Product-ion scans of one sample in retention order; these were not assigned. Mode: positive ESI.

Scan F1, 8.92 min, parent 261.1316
• 176.075 100
• 210.882 76
• 256.895 63
• 261.133 1000

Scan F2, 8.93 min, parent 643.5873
• 98.986 88
• 153.009 89
• 159.006 76
• 171.013 255
• 224.171 84
• 251.183 81
• 260.074 97
• 336.974 79
• 392.317 122
• 407.301 117
• 462.335 77
• 463.412 131
• 527.281 105
• 643.589 1000

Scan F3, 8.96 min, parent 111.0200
• 98.962 493
• 109.017 1000

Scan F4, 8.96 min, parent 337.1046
• 252.036 173
• 254.912 99
• 337.105 1000

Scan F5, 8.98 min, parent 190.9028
• 148.939 1000
• 151.935 392

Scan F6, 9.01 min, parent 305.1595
• 176.078 62
• 176.883 105
• 204.869 81
• 211.876 34
• 223.174 65
• 239.884 59
• 240.886 69
• 248.049 89
• 264.881 57
• 281.893 65
• 283.308 24
• 305.158 1000

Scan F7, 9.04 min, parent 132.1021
• 90.506 330
• 117.524 246
• 125.963 272
• 132.099 1000

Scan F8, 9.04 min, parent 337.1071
• 157.984 88
• 177.965 123
• 201.235 31
• 251.106 119
• 269.014 126
• 322.128 104
• 327.845 112
• 335.218 209
• 335.320 154
• 337.105 1000

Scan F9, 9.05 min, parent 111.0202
• 88.008 1000

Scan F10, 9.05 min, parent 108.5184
• 90.505 669
• 99.512 1000
• 108.521 874

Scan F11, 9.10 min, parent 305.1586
• 86.105 92
• 176.854 72
• 230.053 32
• 243.887 98
• 248.076 77
• 258.887 71
• 261.893 52
• 263.889 135
• 264.023 49
• 280.901 125
• 281.897 61
• 290.957 28
• 305.159 1000

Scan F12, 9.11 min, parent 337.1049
• 169.110 99
• 253.027 109
• 264.761 55
• 318.039 93
• 319.289 67
• 327.246 136
• 337.104 1000

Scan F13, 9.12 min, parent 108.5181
• 99.509 1000

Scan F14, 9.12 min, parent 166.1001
• 124.086 1000
• 125.086 993
• 126.063 210
• 148.088 554

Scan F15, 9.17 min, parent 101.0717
• 101.072 1000

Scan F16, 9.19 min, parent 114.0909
• 114.055 157
• 114.092 1000

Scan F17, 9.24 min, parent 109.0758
• 109.077 1000
• 109.519 101

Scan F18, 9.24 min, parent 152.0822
• 110.070 440
• 132.966 455
• 133.973 474
• 152.080 1000

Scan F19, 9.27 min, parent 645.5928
• 98.984 618
• 117.091 574
• 141.167 309
• 171.013 540
• 281.187 1000
• 311.255 236
• 324.715 275
• 351.202 252
• 391.308 517
• 453.785 238
• 463.381 398
• 643.523 444
• 643.582 728
• 643.647 256

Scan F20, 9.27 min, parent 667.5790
• 113.138 66
• 283.268 72
• 300.129 69
• 303.178 104
• 313.203 52
• 331.204 72
• 485.362 103
• 488.314 69
• 496.267 89
• 583.359 72
• 600.857 67
• 625.383 78
• 665.077 135
• 667.577 1000

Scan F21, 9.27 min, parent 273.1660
• 125.071 176
• 206.895 212
• 211.115 316
• 233.124 94
• 270.143 101
• 271.115 222
• 271.190 306
• 273.165 1000

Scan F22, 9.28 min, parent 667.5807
• 117.091 190
• 190.057 84
• 233.168 72
• 303.174 120
• 359.062 72
• 427.959 64
• 473.368 117
• 483.361 83
• 485.374 69
• 576.944 68
• 621.415 93
• 632.466 63
• 651.433 63
• 667.575 1000

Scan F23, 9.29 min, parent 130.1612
• 113.071 163
• 116.972 187
• 130.161 1000

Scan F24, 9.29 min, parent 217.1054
• 80.948 143
• 169.953 95
• 217.104 1000

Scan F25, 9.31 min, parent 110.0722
• 108.521 838
• 110.071 1000

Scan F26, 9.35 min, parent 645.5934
• 87.047 289
• 98.984 476
• 115.110 191
• 117.094 265
• 183.212 482
• 214.154 193
• 232.063 204
• 281.185 334
• 282.189 198
• 463.398 512
• 464.391 225
• 477.291 215
• 643.590 1000
• 645.588 491

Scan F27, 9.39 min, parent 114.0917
• 114.092 1000
• 114.120 256

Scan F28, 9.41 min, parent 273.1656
• 187.962 107
• 232.116 89
• 233.911 116
• 249.964 23
• 254.239 93
• 256.162 215
• 271.160 100
• 273.168 1000

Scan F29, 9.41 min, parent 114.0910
• 113.072 150
• 114.064 194
• 114.090 1000
• 114.130 76

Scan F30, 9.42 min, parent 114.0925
• 113.071 150
• 114.031 138
• 114.068 399
• 114.092 1000
• 114.131 144

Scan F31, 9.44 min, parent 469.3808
• 116.052 138
• 128.952 120
• 158.974 111
• 162.908 126
• 168.887 128
• 201.035 154
• 283.275 195
• 302.078 115
• 357.155 145
• 407.269 152
• 433.263 154
• 467.251 125
• 467.812 156
• 469.380 1000

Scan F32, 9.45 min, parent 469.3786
• 173.153 130
• 175.037 111
• 197.194 106
• 258.080 109
• 272.990 139
• 276.823 105
• 289.175 123
• 359.975 102
• 403.251 144
• 408.256 97
• 469.380 1000

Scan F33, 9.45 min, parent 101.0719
• 101.073 1000
• 101.102 150

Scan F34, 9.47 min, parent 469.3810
• 191.898 141
• 230.102 92
• 254.028 92
• 256.236 75
• 264.836 81
• 287.175 183
• 427.006 162
• 467.363 94
• 469.381 1000

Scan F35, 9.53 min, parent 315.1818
• 116.840 250
• 146.938 1000
• 158.963 868
• 225.123 987
• 225.794 474
• 295.229 803

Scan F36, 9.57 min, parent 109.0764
• 105.868 39
• 109.077 1000

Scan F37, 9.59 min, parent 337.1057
• 111.122 209
• 170.980 144
• 180.914 115
• 198.930 137
• 201.049 115
• 203.071 201
• 270.106 94
• 335.178 166
• 335.211 307
• 337.104 1000

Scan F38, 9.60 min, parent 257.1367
• 90.977 635
• 126.088 944
• 166.039 730
• 200.121 333
• 215.139 508
• 216.998 777
• 239.146 1000
• 257.135 761

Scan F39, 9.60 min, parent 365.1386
• 159.964 1000
• 196.868 907
• 206.147 1000
• 285.276 814
• 347.319 653
• 348.974 387
• 363.195 187

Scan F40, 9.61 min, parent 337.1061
• 183.082 112
• 187.078 104
• 218.919 77
• 232.990 116
• 300.149 112
• 319.223 17
• 319.291 207
• 335.180 237
• 337.103 1000

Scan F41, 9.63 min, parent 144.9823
• 99.044 45
• 103.955 126
• 121.966 1000
• 123.968 99
• 131.953 48
• 144.981 964

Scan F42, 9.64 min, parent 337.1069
• 101.057 119
• 159.138 79
• 208.909 112
• 239.101 87
• 271.089 139
• 296.327 125
• 298.051 86
• 320.303 90
• 337.107 1000

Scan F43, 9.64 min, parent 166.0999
• 124.093 192
• 131.062 222
• 166.097 1000

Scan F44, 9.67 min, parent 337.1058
• 190.902 45
• 199.063 158
• 205.086 236
• 207.066 104
• 209.175 133
• 252.023 131
• 277.142 115
• 277.196 145
• 296.124 197
• 335.154 86
• 337.106 1000

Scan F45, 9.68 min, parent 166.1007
• 123.089 148
• 124.087 206
• 148.086 100
• 149.070 41
• 150.127 30
• 166.098 1000

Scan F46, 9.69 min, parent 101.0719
• 101.071 1000
• 101.105 204

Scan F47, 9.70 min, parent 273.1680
• 218.115 186
• 233.947 145
• 258.125 130
• 271.148 227
• 271.195 132
• 271.255 177
• 271.288 54
• 273.169 1000

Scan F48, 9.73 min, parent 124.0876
• 83.055 7
• 124.088 1000

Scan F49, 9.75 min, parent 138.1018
• 97.075 142
• 138.100 1000

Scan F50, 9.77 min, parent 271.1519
• 157.077 115
• 169.097 168
• 195.136 124
• 205.064 323
• 233.027 53
• 243.147 168
• 269.131 332
• 269.166 71
• 271.152 1000

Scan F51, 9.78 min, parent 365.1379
• 80.950 270
• 107.086 205
• 158.966 239
• 190.048 190
• 194.030 62
• 208.891 143
• 222.072 216
• 296.873 190
• 345.123 169
• 365.142 1000

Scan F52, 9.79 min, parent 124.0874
• 123.056 15
• 123.093 102
• 123.965 12
• 124.040 20
• 124.087 1000

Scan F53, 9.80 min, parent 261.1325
• 90.975 58
• 202.154 53
• 221.130 68
• 261.136 1000

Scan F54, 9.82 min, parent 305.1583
• 212.235 95
• 235.890 122
• 239.099 110
• 241.287 58
• 263.886 114
• 289.273 94
• 305.162 1000

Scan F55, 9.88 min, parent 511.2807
• 142.941 1000
• 160.952 153
• 211.221 63
• 225.060 47
• 246.912 58
• 275.088 51
• 320.050 62
• 372.173 61
• 377.021 72
• 382.806 57
• 395.900 52
• 450.948 44
• 465.782 92
• 511.279 244

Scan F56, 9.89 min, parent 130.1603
• 79.000 95
• 106.014 183
• 130.159 1000

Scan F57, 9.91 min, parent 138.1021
• 98.059 169
• 138.102 1000

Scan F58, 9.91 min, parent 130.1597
• 85.045 138
• 130.160 1000

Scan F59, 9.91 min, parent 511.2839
• 107.967 94
• 142.938 1000
• 178.957 82
• 216.925 72
• 262.869 81
• 361.047 112
• 452.957 53
• 471.338 67
• 487.807 45
• 511.287 190

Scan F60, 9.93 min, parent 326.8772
• 90.978 684
• 116.057 121
• 157.003 126
• 158.965 1000
• 159.968 85
• 190.904 194
• 191.906 130
• 255.148 97
• 325.275 134
• 325.328 105

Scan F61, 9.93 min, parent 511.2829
• 142.939 1000
• 160.954 73
• 217.946 67
• 226.955 68
• 343.878 49
• 352.828 69
• 373.863 30
• 395.069 63
• 398.845 79
• 465.781 41
• 466.753 91
• 508.390 68
• 511.287 227

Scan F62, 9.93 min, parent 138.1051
• 96.083 364
• 97.073 233
• 110.069 247
• 119.063 350
• 138.102 1000

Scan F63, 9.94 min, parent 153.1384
• 152.093 146
• 152.117 228
• 153.064 193
• 153.107 219
• 153.139 1000

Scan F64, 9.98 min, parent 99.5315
• 77.999 93
• 79.001 106
• 79.017 461
• 88.024 1000
• 89.003 103
• 89.025 123
• 92.944 86
• 96.009 309
• 97.010 763
• 97.029 603

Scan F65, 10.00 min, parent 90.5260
• 76.515 217
• 79.021 353
• 88.022 1000
• 88.524 182

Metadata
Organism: Homo sapiens
Mass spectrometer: maXis
Study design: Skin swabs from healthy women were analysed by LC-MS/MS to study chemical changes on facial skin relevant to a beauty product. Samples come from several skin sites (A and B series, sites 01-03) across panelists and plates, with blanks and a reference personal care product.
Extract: ethanol-water 1:1
Clinical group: healthy
Method: C18 reverse phase, ESI positive, maXis
Material: facial skin swab
Dataset: Shiseido skin samples
Repository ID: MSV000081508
